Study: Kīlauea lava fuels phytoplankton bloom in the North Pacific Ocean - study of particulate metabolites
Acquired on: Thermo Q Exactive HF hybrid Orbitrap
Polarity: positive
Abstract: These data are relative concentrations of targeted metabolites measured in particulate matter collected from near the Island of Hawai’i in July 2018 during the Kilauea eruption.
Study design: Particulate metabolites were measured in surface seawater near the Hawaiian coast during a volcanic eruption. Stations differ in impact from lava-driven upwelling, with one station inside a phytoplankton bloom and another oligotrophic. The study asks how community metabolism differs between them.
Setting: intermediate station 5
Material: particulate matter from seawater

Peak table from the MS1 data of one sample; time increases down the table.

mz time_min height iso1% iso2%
139.0296 10.65 3.5e4 - -
196.5496 10.66 4.5e4 - -
188.5634 10.67 2.5e5 - -
95.0496 10.67 1.7e5 - -
105.0339 10.67 8.0e4 - -
164.0787 10.67 4.8e4 - -
183.9884 10.67 3.7e4 - -
208.5750 10.67 7.1e5 16 -
215.0894 10.67 1.2e5 - -
199.1805 10.67 1.1e5 - -
102.0917 10.67 9.5e4 - -
148.1120 10.67 9.2e4 - -
189.0596 10.67 9.0e4 - -
274.0895 10.67 5.3e4 - -
494.8118 10.68 8.5e4 - -
380.0950 10.68 6.0e4 - -
187.1263 10.68 5.8e4 - -
199.0536 10.68 5.1e4 - -
159.0304 10.68 4.9e4 - -
182.0270 10.68 4.3e4 - -
303.8836 10.68 4.2e4 - -
228.9330 10.68 4.1e4 - -
508.8280 10.68 3.4e4 - -
163.0753 10.68 5.1e5 - -
343.1540 10.68 2.5e5 21 -
365.1360 10.68 2.1e5 21 -
360.1805 10.68 1.8e5 - -
388.2117 10.68 6.6e4 - -
190.0581 10.68 4.6e4 - -
130.1591 10.68 3.9e4 - -
111.5411 10.69 2.8e5 - -
211.9875 10.69 6.0e4 - -
111.5221 10.69 4.7e4 - -
188.5634 10.69 2.5e5 - -
131.0350 10.70 4.7e4 - -
361.1838 10.70 3.3e4 - -
95.0496 10.70 1.6e5 - -
95.5460 10.70 3.8e4 - -
102.3007 10.70 3.4e4 - -
156.9906 10.71 1.6e5 - -
277.1798 10.73 8.5e4 - -
279.1590 10.73 3.0e5 20 -
95.0496 10.73 1.5e5 - -
124.0413 10.73 9.0e4 - -
319.9367 10.73 4.5e4 - -
309.9078 10.74 1.1e5 - -
205.0859 10.74 4.4e4 - -
199.1692 10.74 3.4e4 - -
90.0086 10.75 3.5e4 - -
328.8369 10.75 6.7e4 - -
475.2974 10.75 6.5e4 33 -
336.8686 10.75 4.1e4 - -
334.8716 10.75 4.0e4 - -
336.3107 10.76 4.4e4 - -
341.2662 10.76 3.5e4 - -
319.2842 10.76 3.3e4 - -
122.5382 10.76 4.0e4 - -
167.5484 10.77 8.7e4 - -
337.8568 10.77 3.7e4 - -
214.9862 10.78 6.1e4 - -
335.8597 10.78 3.4e4 - -
275.2581 10.78 7.1e4 - -
188.5633 10.79 2.0e5 - -
183.9884 10.79 3.4e4 - -
199.9879 10.80 6.0e5 - -
141.9833 10.80 4.5e4 - -
115.0590 10.80 3.6e4 - -
194.0594 10.80 3.3e4 - -
102.0917 10.81 8.7e4 - -
116.1436 10.81 4.7e4 - -
156.9905 10.82 1.5e5 - -
102.0273 10.82 6.5e4 - -
342.8123 10.82 5.7e4 - -
188.5633 10.82 2.0e5 - -
141.9834 10.82 4.6e4 - -
323.8832 10.84 9.6e4 - -
102.0409 10.84 8.0e4 - -
122.5565 10.84 5.0e4 - -
144.9936 10.84 4.4e4 - -
111.0205 10.84 4.9e5 - -
147.0308 10.84 4.4e5 - -
95.0495 10.85 1.3e5 - -
222.6160 10.85 6.2e4 - -
111.5221 10.85 4.5e4 - -
109.1015 10.85 3.8e4 - -
110.5189 10.86 1.3e5 - -
209.0766 10.86 6.9e4 - -
157.9873 10.86 3.9e4 - -
156.9906 10.86 1.5e5 - -
131.0350 10.86 4.6e4 - -
102.0431 10.87 3.3e4 - -
113.9639 10.89 2.6e5 - -
188.5633 10.89 1.9e5 - -
131.0350 10.90 4.8e4 - -
122.5381 10.90 4.1e4 - -
102.0916 10.90 8.5e4 - -
141.9834 10.91 3.9e4 - -
111.0234 10.91 3.7e4 - -
101.7687 10.91 3.6e4 - -
228.2322 10.92 5.7e4 - -
